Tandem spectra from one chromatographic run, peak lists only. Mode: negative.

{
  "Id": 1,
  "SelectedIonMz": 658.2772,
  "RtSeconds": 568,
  "peaks": [[126.9057,100.0]]
}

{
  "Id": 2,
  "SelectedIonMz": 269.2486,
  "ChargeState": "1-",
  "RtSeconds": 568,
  "peaks": [[269.2495,100.0]]
}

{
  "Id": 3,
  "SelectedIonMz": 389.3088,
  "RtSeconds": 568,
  "peaks": [[329.2910,100.0]]
}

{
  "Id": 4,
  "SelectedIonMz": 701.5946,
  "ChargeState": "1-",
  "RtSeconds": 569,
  "peaks": [[641.5732,100.0],[642.5753,33.6],[643.5748,11.5],[126.9052,5.5],[313.2977,4.2]]
}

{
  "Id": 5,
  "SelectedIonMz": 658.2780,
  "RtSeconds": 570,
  "peaks": [[126.9052,100.0],[656.4274,56.9],[227.0546,48.6],[594.3258,33.9]]
}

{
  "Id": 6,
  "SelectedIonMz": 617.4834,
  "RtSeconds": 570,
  "peaks": [[363.1848,100.0],[601.4501,90.5],[602.4568,88.1],[531.3734,85.7],[364.1819,48.8],[617.4827,45.2],[283.2636,26.2],[532.3766,25.6],[458.3155,23.8],[603.4532,23.8]]
}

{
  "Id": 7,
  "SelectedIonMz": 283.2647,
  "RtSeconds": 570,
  "peaks": [[283.2635,100.0],[179.1048,31.6]]
}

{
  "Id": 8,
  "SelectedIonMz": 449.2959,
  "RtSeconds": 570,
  "peaks": [[363.1864,100.0],[433.2627,54.1],[364.1878,33.7],[434.2692,20.1]]
}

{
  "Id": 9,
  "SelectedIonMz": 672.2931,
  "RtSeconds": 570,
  "peaks": [[284.2593,100.0],[468.2531,53.6],[126.9050,34.2],[611.3311,22.4],[448.2515,18.9]]
}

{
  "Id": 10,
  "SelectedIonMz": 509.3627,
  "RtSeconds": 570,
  "peaks": [[126.9066,100.0],[433.2629,62.8]]
}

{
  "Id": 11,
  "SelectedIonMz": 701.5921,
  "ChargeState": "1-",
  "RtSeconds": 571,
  "peaks": [[641.5738,100.0],[642.5762,47.9],[643.5796,12.5],[642.5449,6.4]]
}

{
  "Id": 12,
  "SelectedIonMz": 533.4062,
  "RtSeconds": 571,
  "peaks": [[473.3858,100.0],[474.3871,43.2],[126.9057,25.1],[475.3882,7.2]]
}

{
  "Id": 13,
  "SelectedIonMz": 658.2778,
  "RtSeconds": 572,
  "peaks": [[126.9048,100.0],[593.2934,17.1]]
}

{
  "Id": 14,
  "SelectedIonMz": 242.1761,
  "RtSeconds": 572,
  "peaks": [[181.1588,100.0],[225.1507,95.9],[242.1783,67.7],[112.9845,49.5]]
}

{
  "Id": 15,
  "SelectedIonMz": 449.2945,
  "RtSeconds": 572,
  "peaks": [[363.1853,100.0],[433.2624,46.4],[364.1860,44.7],[434.2637,21.7],[365.1864,19.7],[435.2589,17.1]]
}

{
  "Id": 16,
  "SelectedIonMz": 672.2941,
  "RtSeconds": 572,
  "peaks": [[284.2577,100.0],[126.9044,47.1]]
}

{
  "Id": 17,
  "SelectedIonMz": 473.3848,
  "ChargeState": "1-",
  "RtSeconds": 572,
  "peaks": [[473.3858,100.0],[457.3441,19.1]]
}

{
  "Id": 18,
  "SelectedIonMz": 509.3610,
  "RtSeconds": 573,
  "peaks": [[126.9058,100.0],[435.2596,54.1]]
}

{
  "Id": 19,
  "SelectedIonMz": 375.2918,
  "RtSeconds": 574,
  "peaks": [[281.2509,100.0]]
}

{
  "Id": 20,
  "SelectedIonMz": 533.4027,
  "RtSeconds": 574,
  "peaks": [[473.3852,100.0],[474.3883,45.7],[126.9056,14.7],[475.3839,8.7]]
}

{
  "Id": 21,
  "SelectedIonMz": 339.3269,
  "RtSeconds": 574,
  "peaks": [[339.3247,100.0],[295.2655,29.2],[281.2479,26.5],[224.4611,21.1]]
}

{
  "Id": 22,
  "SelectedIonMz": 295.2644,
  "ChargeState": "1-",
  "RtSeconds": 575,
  "peaks": [[295.2654,100.0],[222.1612,3.7]]
}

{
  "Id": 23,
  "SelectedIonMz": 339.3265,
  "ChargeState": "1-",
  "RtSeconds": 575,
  "peaks": [[339.3280,100.0],[295.2633,13.0]]
}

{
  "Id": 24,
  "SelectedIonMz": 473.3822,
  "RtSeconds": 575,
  "peaks": [[473.3878,100.0],[387.2759,34.9],[219.0850,17.4]]
}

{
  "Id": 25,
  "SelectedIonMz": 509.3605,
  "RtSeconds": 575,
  "peaks": [[363.1858,100.0],[126.9064,66.1]]
}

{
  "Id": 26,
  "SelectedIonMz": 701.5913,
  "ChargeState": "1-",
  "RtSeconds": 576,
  "peaks": [[641.5746,100.0],[642.5781,50.8],[643.5789,10.6],[312.2927,10.0],[313.2947,6.5],[126.9052,6.1]]
}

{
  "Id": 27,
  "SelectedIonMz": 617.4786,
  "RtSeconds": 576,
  "peaks": [[363.1833,100.0],[531.3727,88.7],[532.3759,45.5],[601.4499,37.4],[126.9065,35.1],[602.4508,31.1],[617.4823,27.9],[533.3774,26.1],[364.1978,20.7]]
}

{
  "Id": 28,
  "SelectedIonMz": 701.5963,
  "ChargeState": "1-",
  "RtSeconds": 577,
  "peaks": [[641.5745,100.0],[642.5746,41.0],[312.2909,18.4],[643.5768,14.2],[313.2938,4.8]]
}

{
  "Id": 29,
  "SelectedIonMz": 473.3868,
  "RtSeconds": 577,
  "peaks": [[473.3864,100.0],[219.0875,34.0],[457.3578,21.6],[387.2787,14.2]]
}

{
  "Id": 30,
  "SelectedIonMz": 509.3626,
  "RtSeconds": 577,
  "peaks": [[363.1870,100.0],[434.2686,44.0]]
}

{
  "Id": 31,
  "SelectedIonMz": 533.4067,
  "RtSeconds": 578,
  "peaks": [[473.3839,100.0],[474.3867,33.3],[126.9054,10.4],[475.3808,8.3]]
}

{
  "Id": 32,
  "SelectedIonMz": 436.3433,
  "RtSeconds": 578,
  "peaks": [[339.3279,100.0],[299.0412,55.3]]
}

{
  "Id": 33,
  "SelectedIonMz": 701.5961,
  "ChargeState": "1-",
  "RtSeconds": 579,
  "peaks": [[641.5735,100.0],[642.5764,45.3],[312.2906,20.0],[643.5787,7.2],[313.2964,5.0],[643.5637,4.8]]
}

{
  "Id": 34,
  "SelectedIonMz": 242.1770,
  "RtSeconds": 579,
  "peaks": [[225.1500,100.0],[242.1780,63.1],[181.1584,37.5]]
}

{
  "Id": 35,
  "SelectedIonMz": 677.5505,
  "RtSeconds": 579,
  "peaks": [[126.9052,100.0]]
}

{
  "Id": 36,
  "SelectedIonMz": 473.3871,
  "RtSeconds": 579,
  "peaks": [[473.3870,100.0],[219.0912,20.7],[387.2774,19.5]]
}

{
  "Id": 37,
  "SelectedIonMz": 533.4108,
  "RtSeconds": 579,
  "peaks": [[473.3859,100.0],[474.3880,36.2],[126.9054,10.3],[475.3843,7.4]]
}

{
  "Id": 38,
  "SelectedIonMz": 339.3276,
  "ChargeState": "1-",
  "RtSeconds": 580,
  "peaks": [[339.3268,100.0],[295.2684,2.2]]
}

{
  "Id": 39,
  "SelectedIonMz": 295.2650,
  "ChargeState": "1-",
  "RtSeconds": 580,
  "peaks": [[295.2651,100.0],[196.8592,2.2]]
}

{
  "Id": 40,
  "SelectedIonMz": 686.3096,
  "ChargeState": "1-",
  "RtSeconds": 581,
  "peaks": [[641.5759,100.0],[642.5818,23.0],[312.2919,11.7],[357.2808,9.5],[313.2939,6.0],[643.5704,5.6]]
}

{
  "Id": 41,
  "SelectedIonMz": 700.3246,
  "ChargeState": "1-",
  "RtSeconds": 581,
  "peaks": [[641.5745,100.0],[312.2916,36.9],[642.5773,27.2],[456.2695,6.4],[313.2946,5.9],[476.2777,4.5]]
}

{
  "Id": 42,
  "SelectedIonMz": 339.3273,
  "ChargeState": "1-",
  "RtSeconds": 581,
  "peaks": [[339.3265,100.0],[295.2654,3.5]]
}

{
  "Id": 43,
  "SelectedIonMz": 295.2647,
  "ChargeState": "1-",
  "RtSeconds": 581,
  "peaks": [[295.2642,100.0],[295.2391,2.0]]
}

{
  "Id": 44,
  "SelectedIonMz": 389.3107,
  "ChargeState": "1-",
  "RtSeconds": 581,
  "peaks": [[329.2881,100.0],[330.2877,44.2]]
}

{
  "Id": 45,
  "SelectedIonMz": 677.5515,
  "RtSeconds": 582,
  "peaks": [[126.9045,100.0]]
}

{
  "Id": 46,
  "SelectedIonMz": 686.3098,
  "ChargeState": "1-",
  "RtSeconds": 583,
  "peaks": [[641.5715,100.0],[312.2907,43.0],[642.5815,28.2],[126.9043,14.4],[496.2818,14.0],[516.2825,11.0],[313.2964,8.7],[641.5450,8.7]]
}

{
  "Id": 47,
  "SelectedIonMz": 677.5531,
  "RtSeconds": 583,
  "peaks": [[126.9054,100.0],[617.4694,28.3],[198.8361,27.7]]
}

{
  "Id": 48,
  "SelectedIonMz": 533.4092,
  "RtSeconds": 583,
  "peaks": [[473.3853,100.0],[474.3874,39.1],[126.9055,19.1],[475.3875,9.9]]
}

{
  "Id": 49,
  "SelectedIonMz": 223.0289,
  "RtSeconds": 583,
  "peaks": [[223.0285,100.0]]
}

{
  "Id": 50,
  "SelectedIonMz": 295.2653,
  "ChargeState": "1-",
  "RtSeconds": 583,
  "peaks": [[295.2643,100.0]]
}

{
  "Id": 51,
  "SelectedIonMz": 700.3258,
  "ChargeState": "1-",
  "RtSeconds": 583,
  "peaks": [[641.5746,100.0],[312.2917,55.5],[642.5766,33.6],[313.2959,12.3],[516.2883,8.2],[305.0017,8.1],[476.2769,7.3],[369.3016,4.7],[497.2862,4.1]]
}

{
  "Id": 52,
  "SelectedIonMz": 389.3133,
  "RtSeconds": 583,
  "peaks": [[329.2865,100.0]]
}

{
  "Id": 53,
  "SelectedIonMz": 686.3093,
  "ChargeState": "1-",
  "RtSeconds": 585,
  "peaks": [[641.5705,100.0],[312.2907,32.2],[642.5751,29.5],[126.9057,15.9],[496.2836,9.3],[264.9905,6.4],[426.2300,5.8],[312.8885,5.5]]
}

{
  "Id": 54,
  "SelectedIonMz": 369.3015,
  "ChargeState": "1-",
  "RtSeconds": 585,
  "peaks": [[324.1125,100.0]]
}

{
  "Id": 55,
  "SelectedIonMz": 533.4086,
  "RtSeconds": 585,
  "peaks": [[473.3859,100.0],[474.3870,29.6],[126.9053,11.3],[475.3882,6.7]]
}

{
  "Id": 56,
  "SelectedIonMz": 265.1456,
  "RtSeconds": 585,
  "peaks": [[205.1599,100.0],[206.1641,55.6],[152.0865,46.9]]
}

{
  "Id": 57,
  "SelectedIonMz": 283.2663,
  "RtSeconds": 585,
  "peaks": [[283.2649,100.0]]
}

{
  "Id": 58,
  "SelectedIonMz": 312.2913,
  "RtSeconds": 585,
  "peaks": [[253.2186,100.0],[126.9055,93.3]]
}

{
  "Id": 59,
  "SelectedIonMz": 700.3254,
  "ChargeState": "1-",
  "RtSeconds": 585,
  "peaks": [[641.5724,100.0],[312.2910,55.2],[642.5770,27.8],[313.2946,13.2],[369.2998,8.7],[496.2815,7.4],[516.2906,6.4],[476.2763,6.2]]
}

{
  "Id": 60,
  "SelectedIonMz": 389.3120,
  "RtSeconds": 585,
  "peaks": [[329.2906,100.0]]
}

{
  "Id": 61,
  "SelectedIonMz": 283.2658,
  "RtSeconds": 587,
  "peaks": [[283.2650,100.0],[282.2531,12.5]]
}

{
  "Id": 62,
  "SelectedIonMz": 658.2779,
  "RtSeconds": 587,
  "peaks": [[284.2620,100.0],[126.9052,58.7]]
}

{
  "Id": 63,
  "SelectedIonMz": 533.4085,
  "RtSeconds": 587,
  "peaks": [[473.3869,100.0],[474.3900,35.9],[126.9053,12.0],[475.3826,6.1]]
}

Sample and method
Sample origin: Asparagopsis taxiformis
Mass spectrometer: Bruker timsTOF
Sampling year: 2022
Time: Summer
Material: gametophyte thalli
Sample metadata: sample source: sample; month: 8; fractiontype: F'
Data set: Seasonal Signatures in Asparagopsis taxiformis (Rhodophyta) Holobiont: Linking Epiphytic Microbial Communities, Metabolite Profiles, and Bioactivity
